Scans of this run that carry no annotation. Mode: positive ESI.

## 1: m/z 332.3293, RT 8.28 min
mzs: [172.863, 173.861, 190.872, 200.869, 202.870, 208.887, 223.898, 236.871, 240.267, 241.268]
intensities: [12, 14, 17, 14, 13, 14, 8, 10, 100, 11]

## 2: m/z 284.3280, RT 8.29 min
mzs: [157.954, 162.967, 171.878, 180.012, 186.944, 190.133, 190.869, 226.083, 226.888, 284.330]
intensities: [11, 11, 11, 12, 11, 12, 13, 15, 13, 100]

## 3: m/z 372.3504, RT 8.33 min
mzs: [200.867, 201.863, 208.878, 218.872, 219.873, 236.878, 240.913, 254.879, 283.263, 284.265]
intensities: [8, 12, 8, 42, 8, 16, 11, 10, 100, 13]

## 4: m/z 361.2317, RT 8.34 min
mzs: [150.990, 163.072, 179.873, 190.868, 206.831, 208.882, 226.847, 244.852, 249.120, 361.231]
intensities: [18, 44, 19, 28, 18, 30, 21, 22, 27, 100]

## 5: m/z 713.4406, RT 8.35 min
mzs: [206.886, 275.270, 296.892, 296.927, 318.790, 466.897, 490.254, 529.194, 582.899, 713.448]
intensities: [8, 9, 8, 10, 9, 8, 9, 8, 8, 100]

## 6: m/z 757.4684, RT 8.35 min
mzs: [184.075, 186.061, 227.131, 337.805, 472.742, 512.379, 525.359, 564.471, 577.676, 757.470]
intensities: [12, 12, 12, 12, 14, 14, 14, 12, 14, 100]

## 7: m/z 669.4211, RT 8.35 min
mzs: [204.874, 205.026, 236.128, 336.799, 360.776, 470.229, 492.367, 538.039, 612.280, 669.416]
intensities: [5, 6, 6, 5, 6, 6, 7, 5, 5, 100]

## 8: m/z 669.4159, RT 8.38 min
mzs: [189.987, 199.072, 200.869, 279.081, 402.201, 432.321, 495.285, 511.386, 585.264, 669.423]
intensities: [5, 5, 6, 5, 6, 5, 5, 4, 4, 100]

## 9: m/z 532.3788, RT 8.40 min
mzs: [147.081, 165.094, 177.109, 177.130, 209.123, 233.188, 234.194, 277.214, 278.221, 278.243]
intensities: [59, 49, 24, 18, 42, 97, 16, 100, 17, 16]

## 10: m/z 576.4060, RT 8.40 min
mzs: [147.082, 148.084, 165.091, 166.098, 177.114, 178.114, 209.126, 233.189, 277.215, 278.217]
intensities: [18, 17, 55, 22, 46, 28, 36, 100, 71, 18]

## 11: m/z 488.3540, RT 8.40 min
mzs: [163.108, 165.092, 166.091, 172.862, 194.896, 233.195, 250.945, 277.211, 278.223, 373.703]
intensities: [14, 36, 12, 15, 11, 100, 15, 31, 14, 12]

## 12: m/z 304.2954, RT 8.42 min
mzs: [149.983, 155.870, 162.875, 173.871, 186.094, 190.888, 209.000, 217.857, 233.049, 304.298]
intensities: [16, 15, 13, 25, 9, 9, 11, 10, 10, 100]

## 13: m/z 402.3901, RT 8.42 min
mzs: [150.111, 173.036, 188.008, 270.036, 283.264, 293.133, 326.337, 336.837, 382.181, 402.396]
intensities: [74, 12, 15, 15, 33, 13, 12, 13, 12, 100]

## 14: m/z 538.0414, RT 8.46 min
mzs: [149.021, 156.078, 216.867, 303.033, 318.780, 337.889, 351.844, 373.891, 402.244, 415.907]
intensities: [85, 82, 74, 67, 75, 69, 79, 100, 77, 76]

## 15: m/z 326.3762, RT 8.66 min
mzs: [172.864, 186.221, 189.876, 190.871, 199.875, 200.867, 204.890, 208.881, 246.863, 326.377]
intensities: [32, 63, 15, 61, 18, 34, 15, 49, 13, 100]

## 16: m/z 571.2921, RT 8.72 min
mzs: [155.025, 200.869, 215.127, 216.132, 316.799, 318.793, 349.971, 495.098, 498.389, 525.412]
intensities: [45, 94, 100, 52, 48, 59, 54, 50, 58, 58]

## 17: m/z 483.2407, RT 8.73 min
mzs: [204.065, 209.170, 214.812, 216.033, 233.830, 271.050, 277.226, 291.810, 327.281, 395.087]
intensities: [68, 66, 67, 71, 74, 77, 100, 68, 79, 87]

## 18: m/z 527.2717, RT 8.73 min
mzs: [203.873, 271.046, 295.322, 327.785, 343.289, 398.743, 413.327, 455.192, 509.279, 527.270]
intensities: [11, 11, 9, 9, 11, 10, 10, 10, 9, 100]

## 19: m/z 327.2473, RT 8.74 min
mzs: [162.880, 172.860, 188.875, 189.875, 190.873, 200.870, 202.873, 208.885, 226.897, 240.909]
intensities: [22, 50, 23, 32, 100, 48, 20, 77, 20, 22]

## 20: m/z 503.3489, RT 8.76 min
mzs: [190.882, 219.000, 316.080, 318.789, 325.843, 327.676, 332.927, 365.023, 458.204, 503.352]
intensities: [8, 7, 9, 8, 8, 8, 8, 8, 8, 100]

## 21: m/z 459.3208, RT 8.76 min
mzs: [167.093, 208.878, 236.931, 269.113, 280.978, 281.003, 294.823, 309.816, 401.901, 457.272]
intensities: [56, 54, 52, 52, 75, 61, 100, 51, 52, 79]

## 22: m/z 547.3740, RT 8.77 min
mzs: [174.877, 180.898, 182.014, 215.792, 318.817, 357.023, 364.821, 371.389, 392.228, 547.381]
intensities: [9, 9, 8, 8, 13, 9, 9, 9, 9, 100]

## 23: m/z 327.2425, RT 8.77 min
mzs: [172.862, 188.879, 190.873, 200.869, 202.868, 208.884, 218.874, 222.897, 226.895, 240.911]
intensities: [46, 23, 100, 48, 18, 71, 15, 29, 39, 16]

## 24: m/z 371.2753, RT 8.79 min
mzs: [171.868, 189.876, 201.864, 208.890, 218.865, 219.873, 226.906, 324.323, 325.330, 371.272]
intensities: [8, 10, 36, 14, 9, 8, 9, 100, 21, 21]

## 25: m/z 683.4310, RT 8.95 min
mzs: [156.083, 157.992, 172.117, 207.081, 238.890, 318.791, 525.633, 579.568, 585.694, 683.432]
intensities: [5, 5, 7, 5, 6, 7, 5, 6, 5, 100]

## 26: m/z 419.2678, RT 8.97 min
mzs: [149.026, 155.066, 156.011, 201.873, 231.003, 260.046, 288.950, 293.127, 339.354, 417.449]
intensities: [88, 74, 80, 69, 65, 75, 91, 100, 70, 66]

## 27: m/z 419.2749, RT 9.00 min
mzs: [165.020, 172.862, 260.845, 293.133, 307.900, 309.123, 321.913, 327.831, 333.165, 352.061]
intensities: [58, 32, 28, 100, 28, 33, 28, 30, 39, 29]

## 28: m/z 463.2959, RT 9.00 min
mzs: [177.001, 212.075, 223.053, 245.914, 302.907, 314.804, 334.003, 339.199, 414.141, 463.297]
intensities: [6, 6, 6, 6, 6, 6, 6, 6, 6, 100]

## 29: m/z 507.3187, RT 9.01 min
mzs: [192.832, 237.218, 253.951, 254.235, 264.879, 318.792, 335.709, 381.463, 382.030, 395.248]
intensities: [48, 100, 61, 51, 57, 53, 53, 50, 78, 59]

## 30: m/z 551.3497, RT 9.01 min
mzs: [198.897, 204.888, 220.854, 302.936, 316.389, 318.788, 346.797, 394.952, 426.757, 551.354]
intensities: [5, 7, 5, 5, 5, 7, 5, 5, 6, 100]

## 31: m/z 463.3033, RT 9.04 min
mzs: [151.026, 187.005, 187.088, 243.809, 244.800, 246.896, 317.795, 326.183, 392.048, 463.307]
intensities: [7, 7, 6, 7, 7, 7, 10, 7, 8, 100]

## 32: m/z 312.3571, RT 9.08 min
mzs: [145.039, 151.149, 161.099, 179.969, 188.014, 190.871, 194.985, 200.901, 296.219, 312.361]
intensities: [9, 9, 13, 8, 9, 10, 9, 10, 9, 100]

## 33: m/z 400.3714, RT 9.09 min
mzs: [144.985, 197.017, 244.805, 271.929, 276.948, 283.261, 297.152, 308.800, 311.293, 312.304]
intensities: [6, 5, 7, 5, 6, 12, 5, 5, 100, 27]

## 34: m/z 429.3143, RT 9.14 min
mzs: [167.071, 217.873, 252.967, 297.088, 311.293, 312.309, 315.099, 318.788, 324.359, 392.080]
intensities: [25, 16, 16, 18, 100, 26, 28, 16, 20, 18]

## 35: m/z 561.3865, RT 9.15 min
mzs: [172.874, 233.183, 244.791, 318.795, 333.803, 334.849, 336.832, 343.801, 361.287, 406.739]
intensities: [100, 78, 72, 83, 73, 66, 90, 69, 70, 87]

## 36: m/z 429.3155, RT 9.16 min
mzs: [162.882, 167.067, 201.027, 261.131, 298.345, 311.294, 312.294, 315.082, 355.205, 429.316]
intensities: [2, 3, 2, 3, 2, 22, 4, 3, 2, 100]

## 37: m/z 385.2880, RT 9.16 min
mzs: [144.877, 197.048, 217.102, 223.060, 265.830, 267.879, 288.105, 295.805, 324.335, 344.157]
intensities: [79, 86, 86, 100, 80, 75, 84, 72, 72, 84]

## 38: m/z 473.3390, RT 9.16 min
mzs: [180.889, 183.043, 225.028, 260.746, 306.838, 318.799, 331.204, 338.275, 373.299, 473.345]
intensities: [4, 4, 4, 4, 5, 5, 6, 4, 4, 100]

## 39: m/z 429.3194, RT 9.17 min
mzs: [172.871, 178.927, 216.799, 261.132, 268.797, 289.907, 311.296, 312.317, 370.167, 429.320]
intensities: [4, 4, 3, 3, 4, 3, 12, 7, 3, 100]

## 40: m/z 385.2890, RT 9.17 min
mzs: [154.976, 163.982, 174.138, 217.098, 245.910, 252.888, 275.839, 283.337, 294.313, 385.291]
intensities: [10, 11, 14, 10, 12, 10, 14, 11, 37, 100]

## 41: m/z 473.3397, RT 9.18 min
mzs: [166.980, 233.812, 285.146, 315.388, 325.805, 358.860, 406.811, 440.839, 461.794, 473.343]
intensities: [5, 6, 5, 6, 6, 8, 7, 6, 6, 100]

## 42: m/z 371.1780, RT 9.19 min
mzs: [188.875, 201.867, 218.869, 219.875, 221.877, 234.885, 259.054, 268.941, 324.323, 325.322]
intensities: [16, 76, 31, 30, 20, 20, 28, 16, 100, 21]

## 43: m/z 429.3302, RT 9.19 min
mzs: [153.996, 169.982, 178.985, 201.041, 214.889, 309.278, 311.294, 312.301, 346.167, 359.839]
intensities: [13, 12, 13, 14, 11, 13, 100, 27, 12, 12]

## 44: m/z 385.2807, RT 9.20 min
mzs: [145.967, 146.002, 187.019, 201.861, 294.309, 294.338, 295.319, 324.330, 344.170, 385.285]
intensities: [11, 13, 13, 11, 18, 17, 31, 19, 16, 100]

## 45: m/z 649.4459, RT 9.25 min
mzs: [169.885, 172.871, 289.086, 318.803, 360.221, 404.849, 436.288, 490.186, 507.117, 649.453]
intensities: [2, 2, 3, 4, 2, 3, 3, 3, 3, 100]

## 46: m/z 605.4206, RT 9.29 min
mzs: [177.122, 294.956, 318.791, 369.306, 377.931, 432.726, 464.224, 493.135, 494.700, 605.429]
intensities: [2, 2, 3, 2, 2, 2, 2, 2, 2, 100]

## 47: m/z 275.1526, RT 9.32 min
mzs: [144.956, 149.031, 179.900, 204.020, 207.025, 223.028, 248.071, 253.148, 253.882, 273.161]
intensities: [66, 98, 64, 64, 100, 74, 72, 70, 72, 75]

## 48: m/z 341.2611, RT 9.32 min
mzs: [149.028, 165.139, 174.996, 198.221, 212.985, 219.954, 235.020, 268.892, 273.060, 300.904]
intensities: [66, 72, 100, 78, 71, 83, 76, 71, 82, 79]

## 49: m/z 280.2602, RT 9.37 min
mzs: [146.108, 147.117, 149.021, 151.121, 153.127, 161.132, 175.156, 187.046, 190.875, 245.239]
intensities: [18, 100, 36, 25, 27, 43, 56, 18, 19, 23]

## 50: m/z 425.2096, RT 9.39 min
mzs: [152.028, 159.982, 176.051, 184.028, 203.137, 281.140, 309.123, 327.129, 365.195, 366.208]
intensities: [15, 15, 16, 18, 15, 34, 17, 21, 100, 18]

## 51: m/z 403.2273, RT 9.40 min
mzs: [153.019, 157.014, 158.014, 159.020, 171.031, 185.082, 186.084, 187.989, 213.074, 287.061]
intensities: [3, 35, 8, 4, 19, 100, 9, 3, 7, 4]

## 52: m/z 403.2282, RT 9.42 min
mzs: [147.030, 149.021, 157.015, 158.020, 171.030, 185.081, 186.087, 283.260, 284.268, 305.084]
intensities: [5, 4, 36, 5, 16, 100, 10, 4, 4, 5]

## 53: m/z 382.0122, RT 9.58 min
mzs: [144.955, 146.945, 153.021, 176.944, 178.938, 179.938, 180.931, 196.948, 247.034, 257.036]
intensities: [41, 19, 21, 17, 100, 16, 23, 35, 16, 16]

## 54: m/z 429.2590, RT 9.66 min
mzs: [169.032, 189.012, 208.849, 256.034, 280.902, 301.144, 311.299, 312.292, 318.802, 429.254]
intensities: [17, 33, 17, 21, 24, 18, 100, 31, 18, 48]

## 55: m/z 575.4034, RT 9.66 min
mzs: [149.040, 172.871, 173.083, 209.811, 318.793, 334.774, 395.233, 404.165, 464.723, 540.629]
intensities: [100, 95, 87, 82, 82, 82, 87, 98, 83, 85]

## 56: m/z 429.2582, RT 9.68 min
mzs: [159.012, 189.015, 246.890, 265.006, 301.137, 310.821, 311.300, 312.300, 317.137, 327.168]
intensities: [37, 47, 35, 36, 61, 43, 100, 68, 49, 41]

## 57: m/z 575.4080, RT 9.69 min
mzs: [172.889, 227.161, 256.800, 335.170, 395.998, 405.207, 438.195, 552.153, 573.416, 575.413]
intensities: [8, 11, 9, 10, 10, 12, 9, 9, 9, 100]

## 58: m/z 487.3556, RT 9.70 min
mzs: [216.983, 270.124, 325.164, 326.383, 335.777, 337.727, 375.322, 466.751, 469.416, 487.360]
intensities: [5, 4, 4, 4, 4, 4, 4, 4, 4, 100]

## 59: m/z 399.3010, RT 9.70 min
mzs: [152.124, 173.020, 197.852, 211.788, 219.115, 228.236, 247.818, 297.963, 338.199, 399.304]
intensities: [10, 7, 7, 7, 7, 8, 7, 7, 7, 100]

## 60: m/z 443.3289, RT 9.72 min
mzs: [167.099, 173.117, 181.097, 230.819, 245.833, 277.021, 330.086, 351.375, 384.692, 443.335]
intensities: [4, 3, 3, 3, 3, 3, 3, 3, 3, 100]

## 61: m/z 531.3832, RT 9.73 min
mzs: [166.085, 173.871, 179.017, 190.890, 291.851, 361.790, 367.940, 416.429, 421.728, 531.388]
intensities: [4, 5, 5, 6, 5, 5, 5, 5, 6, 100]

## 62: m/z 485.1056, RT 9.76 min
mzs: [177.060, 209.023, 224.092, 259.057, 277.210, 284.982, 314.968, 315.973, 353.979, 485.100]
intensities: [38, 59, 44, 42, 47, 35, 39, 49, 35, 100]

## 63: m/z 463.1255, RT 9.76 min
mzs: [191.001, 207.036, 209.011, 223.064, 225.046, 227.016, 266.993, 281.053, 299.062, 300.064]
intensities: [55, 37, 41, 100, 63, 30, 33, 68, 77, 26]

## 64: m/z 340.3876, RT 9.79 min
mzs: [144.968, 149.120, 151.119, 182.158, 187.884, 189.930, 208.958, 229.921, 266.089, 340.388]
intensities: [11, 8, 9, 8, 11, 8, 12, 8, 9, 100]

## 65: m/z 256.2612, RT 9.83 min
mzs: [148.968, 158.157, 170.186, 172.174, 182.029, 186.223, 199.863, 200.198, 212.228, 256.264]
intensities: [5, 9, 9, 11, 5, 6, 6, 9, 6, 100]

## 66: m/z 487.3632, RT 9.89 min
mzs: [198.857, 304.876, 316.784, 318.207, 353.811, 371.186, 371.994, 376.318, 424.278, 487.362]
intensities: [7, 7, 16, 8, 9, 7, 7, 7, 7, 100]

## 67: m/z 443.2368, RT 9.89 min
mzs: [156.990, 158.964, 158.996, 167.102, 183.109, 187.006, 187.028, 291.769, 317.124, 331.121]
intensities: [49, 44, 46, 64, 73, 55, 51, 51, 62, 100]

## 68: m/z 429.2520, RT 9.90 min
mzs: [173.873, 180.882, 189.016, 311.301, 312.307, 346.158, 346.191, 348.151, 427.303, 429.251]
intensities: [24, 22, 40, 100, 29, 94, 24, 30, 26, 33]

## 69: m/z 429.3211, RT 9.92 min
mzs: [160.005, 189.024, 311.293, 346.166, 351.196, 352.203, 364.168, 367.807, 410.219, 429.317]
intensities: [5, 9, 20, 7, 5, 4, 6, 4, 5, 100]

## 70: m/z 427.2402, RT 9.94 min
mzs: [167.108, 168.108, 171.007, 189.016, 301.141, 302.137, 311.305, 315.119, 316.120, 427.245]
intensities: [100, 12, 19, 81, 40, 14, 11, 95, 15, 57]

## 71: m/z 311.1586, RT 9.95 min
mzs: [146.072, 161.097, 162.101, 177.056, 182.991, 203.101, 205.090, 217.864, 268.262, 269.279]
intensities: [9, 100, 17, 10, 4, 6, 3, 4, 4, 3]

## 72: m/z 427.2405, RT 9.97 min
mzs: [167.104, 168.107, 171.004, 189.016, 190.021, 301.141, 302.141, 315.119, 316.122, 427.247]
intensities: [100, 12, 16, 87, 6, 46, 6, 98, 18, 97]

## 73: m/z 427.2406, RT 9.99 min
mzs: [167.105, 168.107, 171.005, 189.016, 190.020, 301.143, 302.144, 315.120, 316.120, 427.246]
intensities: [100, 8, 17, 75, 4, 35, 7, 100, 17, 72]

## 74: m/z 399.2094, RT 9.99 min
mzs: [158.100, 182.064, 185.018, 228.146, 235.020, 262.894, 282.156, 287.090, 311.302, 375.117]
intensities: [12, 17, 12, 12, 14, 14, 16, 100, 21, 16]

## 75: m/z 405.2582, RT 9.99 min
mzs: [149.025, 150.025, 161.092, 249.006, 279.906, 383.091, 393.085, 401.104, 402.121, 405.263]
intensities: [100, 6, 8, 5, 4, 7, 5, 12, 5, 15]

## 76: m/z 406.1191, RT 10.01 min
mzs: [149.025, 150.028, 161.983, 165.021, 192.870, 263.839, 274.808, 293.146, 383.108, 401.111]
intensities: [100, 14, 8, 9, 7, 7, 8, 10, 14, 10]

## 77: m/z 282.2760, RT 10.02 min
mzs: [149.136, 153.127, 156.170, 190.875, 200.874, 208.890, 209.883, 240.267, 241.271, 265.252]
intensities: [57, 25, 34, 51, 36, 50, 35, 100, 27, 31]

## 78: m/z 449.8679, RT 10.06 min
mzs: [155.014, 308.236, 308.735, 309.237, 309.738, 310.243, 324.749, 325.255, 325.753, 339.196]
intensities: [6, 11, 12, 100, 42, 11, 8, 10, 13, 6]

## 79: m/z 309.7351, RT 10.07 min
mzs: [156.009, 161.096, 162.103, 168.011, 175.029, 177.054, 184.021, 186.018, 196.872, 239.864]
intensities: [9, 100, 15, 17, 10, 10, 12, 13, 11, 10]

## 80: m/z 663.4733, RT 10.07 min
mzs: [334.184, 336.198, 353.211, 354.211, 354.259, 355.210, 368.227, 381.202, 382.205, 383.212]
intensities: [12, 41, 23, 100, 15, 26, 29, 13, 77, 25]

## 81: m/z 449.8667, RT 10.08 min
mzs: [161.060, 277.984, 308.239, 308.737, 309.237, 309.743, 310.243, 325.251, 339.206, 341.217]
intensities: [11, 10, 16, 16, 100, 32, 15, 23, 14, 9]

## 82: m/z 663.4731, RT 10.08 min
mzs: [336.193, 336.235, 337.214, 352.206, 353.213, 354.209, 355.216, 368.223, 382.206, 383.199]
intensities: [33, 13, 12, 15, 15, 100, 31, 27, 46, 18]

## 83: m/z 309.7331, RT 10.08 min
mzs: [161.097, 161.121, 162.098, 171.896, 174.029, 177.047, 188.097, 208.966, 217.104, 293.229]
intensities: [100, 21, 23, 13, 20, 17, 16, 15, 15, 17]

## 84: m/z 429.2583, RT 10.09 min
mzs: [161.054, 167.107, 172.008, 189.015, 301.144, 311.295, 315.122, 427.238, 427.272, 429.260]
intensities: [65, 60, 65, 67, 78, 73, 93, 71, 67, 100]

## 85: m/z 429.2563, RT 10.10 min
mzs: [161.059, 167.112, 172.008, 174.017, 200.044, 301.135, 311.299, 315.124, 316.134, 317.133]
intensities: [50, 70, 62, 57, 75, 100, 47, 66, 51, 71]

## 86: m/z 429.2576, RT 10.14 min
mzs: [145.988, 156.957, 186.020, 198.130, 311.289, 312.297, 315.122, 316.129, 317.132, 427.237]
intensities: [32, 28, 44, 28, 100, 39, 92, 47, 50, 29]

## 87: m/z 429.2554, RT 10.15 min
mzs: [145.967, 153.002, 155.006, 167.105, 189.011, 311.290, 315.117, 317.128, 427.235, 429.257]
intensities: [29, 36, 33, 43, 57, 87, 54, 100, 29, 45]

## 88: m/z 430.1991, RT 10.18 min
mzs: [144.960, 145.963, 146.993, 177.030, 189.007, 192.984, 301.139, 311.290, 311.328, 373.179]
intensities: [64, 64, 67, 67, 68, 92, 92, 100, 80, 75]

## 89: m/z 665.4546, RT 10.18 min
mzs: [272.070, 304.258, 304.286, 335.204, 336.190, 354.203, 368.224, 382.214, 384.191, 385.189]
intensities: [15, 17, 18, 15, 25, 38, 16, 14, 100, 32]

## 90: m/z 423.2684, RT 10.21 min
mzs: [149.024, 172.025, 181.014, 200.039, 335.194, 336.193, 352.196, 353.203, 354.206, 355.207]
intensities: [19, 9, 100, 11, 8, 12, 8, 11, 26, 11]

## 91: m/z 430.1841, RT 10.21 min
mzs: [145.967, 169.120, 189.016, 212.049, 226.081, 309.285, 311.294, 317.141, 318.133, 428.240]
intensities: [23, 28, 45, 21, 19, 23, 100, 27, 23, 38]

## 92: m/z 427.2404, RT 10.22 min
mzs: [171.003, 173.010, 189.015, 190.017, 198.020, 301.142, 302.143, 311.301, 315.123, 427.245]
intensities: [28, 27, 100, 18, 16, 98, 25, 26, 36, 62]

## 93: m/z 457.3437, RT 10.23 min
mzs: [145.129, 152.989, 161.064, 218.848, 240.978, 257.821, 278.892, 316.985, 345.096, 357.147]
intensities: [86, 100, 94, 76, 73, 79, 73, 77, 88, 94]

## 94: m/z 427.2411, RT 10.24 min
mzs: [167.105, 171.006, 189.016, 190.020, 207.024, 301.141, 302.144, 315.117, 319.149, 427.246]
intensities: [8, 17, 100, 8, 4, 100, 19, 14, 4, 21]

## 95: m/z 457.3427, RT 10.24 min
mzs: [159.005, 161.067, 168.131, 208.909, 226.889, 253.136, 283.879, 333.108, 433.129, 457.350]
intensities: [7, 8, 6, 7, 6, 8, 5, 5, 5, 100]

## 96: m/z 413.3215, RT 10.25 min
mzs: [173.021, 174.017, 184.035, 202.038, 299.153, 336.199, 372.170, 372.200, 374.173, 413.323]
intensities: [13, 11, 11, 13, 12, 11, 34, 29, 29, 100]

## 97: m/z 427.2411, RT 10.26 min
mzs: [167.107, 171.006, 172.008, 189.016, 190.019, 207.027, 301.142, 302.148, 315.120, 427.245]
intensities: [5, 18, 4, 100, 9, 4, 94, 15, 12, 18]

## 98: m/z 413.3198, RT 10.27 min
mzs: [184.029, 254.145, 275.928, 366.421, 372.171, 374.172, 396.410, 397.462, 403.214, 413.325]
intensities: [10, 6, 6, 7, 28, 18, 7, 6, 6, 100]

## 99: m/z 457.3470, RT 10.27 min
mzs: [178.060, 180.012, 184.038, 279.190, 283.987, 288.996, 303.054, 316.176, 330.116, 457.347]
intensities: [7, 6, 6, 6, 6, 7, 10, 6, 7, 100]

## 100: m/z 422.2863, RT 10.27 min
mzs: [149.024, 150.027, 168.033, 170.003, 173.989, 181.013, 189.002, 336.194, 353.204, 354.213]
intensities: [100, 12, 13, 13, 13, 12, 13, 12, 17, 35]

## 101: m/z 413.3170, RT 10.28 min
mzs: [178.068, 195.066, 199.076, 335.209, 371.178, 372.179, 373.168, 389.200, 396.419, 398.427]
intensities: [27, 17, 21, 18, 18, 100, 17, 16, 17, 16]

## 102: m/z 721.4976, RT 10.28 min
mzs: [190.866, 301.143, 316.225, 318.231, 357.316, 427.242, 428.258, 441.232, 658.272, 721.508]
intensities: [8, 17, 8, 14, 7, 30, 17, 7, 7, 100]

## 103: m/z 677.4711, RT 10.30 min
mzs: [184.074, 185.075, 210.018, 229.105, 337.815, 371.189]
intensities: [100, 7, 5, 5, 5, 6]

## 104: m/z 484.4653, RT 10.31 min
mzs: [227.201, 228.232, 228.285, 255.234, 256.262, 278.787, 283.263, 284.265, 284.289, 291.827]
intensities: [14, 87, 14, 51, 51, 13, 100, 30, 27, 10]

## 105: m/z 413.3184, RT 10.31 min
mzs: [158.990, 173.012, 183.971, 352.404, 366.413, 372.172, 372.208, 374.167, 396.431, 397.430]
intensities: [27, 35, 25, 30, 54, 100, 40, 32, 54, 59]

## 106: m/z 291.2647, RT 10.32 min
mzs: [161.059, 162.061, 167.982, 177.059, 178.061, 179.073, 179.145, 216.117, 222.926, 226.926]
intensities: [100, 20, 4, 11, 14, 7, 3, 4, 4, 4]

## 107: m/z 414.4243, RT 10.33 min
mzs: [184.029, 352.384, 353.232, 366.407, 372.183, 372.214, 378.409, 378.437, 396.418, 396.478]
intensities: [24, 30, 27, 67, 32, 28, 31, 30, 100, 34]

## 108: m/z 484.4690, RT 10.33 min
mzs: [228.234, 229.231, 254.137, 255.233, 255.251, 256.266, 256.309, 283.265, 284.270, 484.468]
intensities: [100, 7, 8, 15, 13, 23, 7, 50, 27, 36]

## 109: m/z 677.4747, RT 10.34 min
mzs: [172.118, 184.075, 189.011, 198.018, 369.733, 381.201, 407.737, 419.463, 507.457, 677.475]
intensities: [13, 45, 7, 7, 7, 8, 8, 7, 8, 100]

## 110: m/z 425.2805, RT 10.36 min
mzs: [149.022, 167.104, 189.015, 189.036, 190.013, 301.142, 314.871, 315.125, 354.222, 368.233]
intensities: [26, 74, 79, 58, 31, 100, 27, 90, 31, 35]

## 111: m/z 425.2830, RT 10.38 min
mzs: [167.104, 171.009, 174.030, 181.014, 189.016, 198.044, 301.146, 315.118, 316.119, 354.211]
intensities: [44, 7, 7, 10, 16, 7, 29, 100, 8, 9]

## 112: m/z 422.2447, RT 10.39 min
mzs: [149.023, 150.025, 171.146, 172.135, 181.011, 184.004, 184.029, 353.223, 354.205, 368.219]
intensities: [100, 6, 6, 5, 15, 5, 6, 5, 10, 5]

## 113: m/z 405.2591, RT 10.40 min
mzs: [145.120, 149.025, 149.101, 150.031, 155.046, 167.037, 172.146, 181.051, 403.236, 405.263]
intensities: [6, 100, 4, 9, 5, 4, 6, 11, 4, 29]

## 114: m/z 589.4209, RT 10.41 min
mzs: [172.863, 200.877, 240.059, 263.866, 268.057, 311.827, 357.733, 375.314, 468.110, 589.427]
intensities: [3, 3, 4, 4, 3, 3, 3, 3, 4, 100]

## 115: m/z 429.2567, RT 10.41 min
mzs: [167.102, 189.016, 301.138, 301.174, 311.302, 315.122, 316.119, 317.138, 318.123, 427.250]
intensities: [71, 82, 59, 18, 26, 100, 26, 87, 18, 76]

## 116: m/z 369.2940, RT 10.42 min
mzs: [188.943, 201.857, 212.151, 238.879, 263.221, 324.332, 325.318, 339.206, 342.856, 369.298]
intensities: [2, 2, 3, 3, 3, 7, 5, 3, 2, 100]

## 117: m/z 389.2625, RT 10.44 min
mzs: [149.025, 150.032, 151.028, 169.031, 181.047, 187.045, 251.044, 252.042, 335.206, 387.249]
intensities: [100, 11, 12, 11, 12, 14, 11, 11, 10, 14]

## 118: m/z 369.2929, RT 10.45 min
mzs: [145.950, 159.018, 174.876, 184.055, 204.099, 270.301, 276.322, 320.784, 324.326, 369.296]
intensities: [8, 10, 9, 8, 8, 9, 8, 9, 28, 100]

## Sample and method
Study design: Pseudomonas psychrophila JB418 was grown on 10% cheese curd agar and extracted with acetonitrile for LC-MS/MS. Individual biological replicates, a pooled replicate, medium controls and solvent blanks were analysed.
Run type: blank
Dataset: 20200311 Pseudomonas psychrophila sp JB418 MS2
Tags: Pseudomonas psychrophila
Repository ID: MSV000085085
